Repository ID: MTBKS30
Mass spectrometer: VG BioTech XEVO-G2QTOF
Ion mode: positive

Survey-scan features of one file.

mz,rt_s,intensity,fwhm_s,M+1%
448.097,248,4.2e2,4,-
821.297,251,4.0e2,3,43
834.274,252,7.9e2,2,-
581.203,253,4.9e2,2,57
551.102,254,1.3e3,3,35
551.114,255,1.1e3,3,-
209.153,258,2.8e3,4,-
254.153,258,1.1e3,5,17
236.143,258,7.4e2,4,-
627.175,258,5.0e3,4,35
609.164,258,4.3e3,4,22
610.162,258,9.6e2,5,41
371.207,258,5.3e2,9,-
483.208,260,4.1e2,5,-
137.096,261,5.5e2,5,-
110.019,261,4.0e2,2,-
191.142,261,3.9e3,4,19
133.100,261,2.2e3,5,12
416.261,261,4.7e2,3,-
409.157,262,7.3e2,4,-
137.094,262,7.2e2,5,-
287.054,262,1.6e3,3,-
449.105,262,1.1e3,3,-
581.206,263,7.8e2,3,27
111.020,263,5.4e2,20,-
163.039,264,4.1e2,6,-
648.205,265,1.7e3,3,-
317.067,265,4.2e2,3,-
609.158,267,1.0e3,4,39
609.172,268,9.5e2,4,42
834.276,269,7.0e3,4,42
433.113,269,8.2e3,3,20
648.197,269,7.7e2,7,-
271.058,270,5.8e2,4,18
648.212,271,2.2e3,6,29
630.207,271,9.3e2,4,-
416.269,271,6.4e2,6,-
191.143,272,5.4e3,5,14
133.101,272,3.0e3,5,18
409.161,272,1.5e3,5,24
777.245,272,1.4e3,5,44
137.096,272,1.2e3,5,-
416.259,272,5.4e2,7,-
835.269,275,8.0e2,3,-
705.231,275,1.0e3,3,-
463.123,275,3.9e3,4,-
633.217,278,1.3e3,3,-
630.197,279,8.9e2,4,30
243.091,279,5.2e2,4,-
631.211,279,4.0e2,3,-
632.217,279,4.2e3,3,-
648.211,279,1.8e3,3,32
777.248,279,7.5e2,2,-
634.223,280,5.3e2,3,-
191.144,280,5.7e2,4,-
449.106,281,9.1e2,4,31
834.283,283,8.2e2,4,35
818.282,285,6.8e3,6,39
630.202,285,5.7e2,4,59
509.182,286,4.1e2,3,-
648.212,287,1.1e4,4,30
565.208,287,5.1e2,3,-
761.260,288,8.0e3,3,-
763.254,288,8.0e2,3,-
834.275,289,2.0e4,4,43
837.281,289,6.2e2,3,25
662.250,289,4.7e2,5,-
562.401,291,5.6e2,5,-
820.291,291,4.4e2,6,22
777.253,293,6.6e3,4,-
779.261,293,6.7e2,4,-
689.234,294,5.6e2,3,-
609.166,295,4.1e2,4,-
191.143,295,4.8e2,3,-
620.246,297,5.1e2,4,-
620.263,297,6.7e2,1,34
110.018,298,4.0e2,2,-
834.268,298,1.5e3,4,-
111.020,298,8.2e2,27,-
834.280,299,1.3e3,2,-
112.017,300,3.9e2,2,-
607.149,305,6.5e3,6,31
527.192,306,4.6e3,5,30
725.379,306,8.8e2,3,-
626.167,306,8.1e2,5,-
545.197,306,4.9e2,6,48
725.363,306,4.4e2,5,-
632.217,307,8.2e3,3,32
613.195,308,1.7e3,6,-
511.179,309,4.2e2,7,-
818.282,310,1.1e4,5,41
491.170,310,2.7e3,7,30
648.174,310,1.6e3,7,26
481.185,310,1.6e3,5,30
563.203,310,1.1e3,6,-
589.141,310,1.0e3,5,-
820.267,310,5.3e2,6,-
361.099,310,5.1e2,6,-
563.195,312,2.2e3,5,19
761.260,315,1.3e4,4,39
509.181,315,1.1e4,7,30
642.189,315,4.4e2,9,-
764.277,315,3.9e2,4,-
818.283,317,4.3e3,5,37
819.262,318,4.8e2,5,-
591.154,320,2.3e4,5,30
609.164,320,6.2e3,6,29
493.186,320,3.4e3,6,23
465.189,320,1.6e3,5,20
1137.369,320,1.4e3,5,35
511.197,321,3.9e3,7,-
483.202,321,1.6e3,6,31
553.248,322,6.4e2,4,26
185.152,323,4.8e2,2,-
648.411,324,1.2e3,2,40
158.961,324,7.1e2,9,-
565.211,325,1.6e3,5,33
112.017,326,5.1e2,4,-
566.223,326,4.4e2,5,-
487.195,327,8.0e2,4,-
509.182,328,2.4e3,9,27
466.267,328,1.3e3,3,-
639.195,329,1.3e3,4,-
593.173,331,5.4e2,3,-
545.203,332,4.4e3,5,26
1151.334,332,1.1e3,5,-
666.183,332,1.0e3,4,43
763.130,332,5.3e2,8,-
1153.336,332,4.2e2,4,-
527.192,332,1.8e4,5,28
625.161,332,9.4e3,5,30
1151.375,332,5.0e2,5,-
1249.333,332,4.2e2,4,42
1151.354,333,1.2e3,7,79
1250.303,333,5.6e2,3,-
1169.357,333,4.2e2,5,88
525.272,334,4.6e2,6,-
607.149,337,1.4e3,5,25
158.958,338,6.6e2,1,-
112.017,339,4.4e2,3,-
511.204,339,8.2e2,3,-
511.186,339,7.5e2,1,-
588.273,339,5.1e2,2,-
158.961,340,7.5e2,6,-
111.020,340,1.0e3,15,-
509.179,342,3.4e3,4,37
527.192,342,1.7e3,4,-
512.206,342,5.1e2,3,-
636.311,342,4.8e2,3,-
493.193,342,4.3e2,4,-
512.189,343,4.6e2,3,-
529.207,343,4.7e3,3,30
511.195,343,2.6e3,6,-
503.206,345,4.4e2,4,21
598.222,348,6.3e2,2,-
597.201,348,4.2e3,5,25
609.165,352,3.3e4,7,31
483.202,352,1.7e4,6,24
1137.366,352,1.0e4,6,58
511.196,352,4.8e3,6,36
484.203,352,4.2e3,8,11
529.207,352,3.3e3,7,37
1119.356,352,2.1e3,5,-
1121.366,352,6.2e2,5,-
1120.338,352,6.2e2,7,-
1039.426,352,3.9e2,5,-
650.195,353,1.4e3,7,34
1120.378,353,6.9e2,7,-
1140.354,353,4.8e2,7,-
1039.387,353,4.5e2,5,-
643.381,357,4.4e2,2,-
600.295,359,1.0e3,2,-
563.194,359,1.0e3,6,32
544.217,361,1.9e3,4,28
565.145,361,9.4e2,4,33
572.251,361,5.2e2,5,-
509.180,361,6.4e3,4,30
491.170,361,1.8e3,4,35
211.133,363,1.6e3,4,-
151.110,363,5.2e2,4,-
193.122,364,5.3e2,5,-
110.018,364,4.2e2,5,-
623.206,365,4.7e2,2,-
158.961,367,8.6e2,24,-
400.357,369,2.1e3,4,26
511.200,372,7.6e2,4,23
226.180,372,5.8e2,3,-
400.360,374,9.3e2,3,-
112.017,375,7.1e2,14,-
674.220,375,4.8e2,4,-
600.305,377,4.9e2,2,-
707.363,378,1.2e3,3,43
509.181,379,3.3e3,4,36
219.175,380,7.3e2,3,-
572.246,380,6.5e2,2,31
544.218,380,1.4e3,4,33
565.149,380,7.9e2,3,-
510.190,381,7.1e2,1,-
510.174,382,5.5e2,3,-
155.106,382,6.6e2,4,-
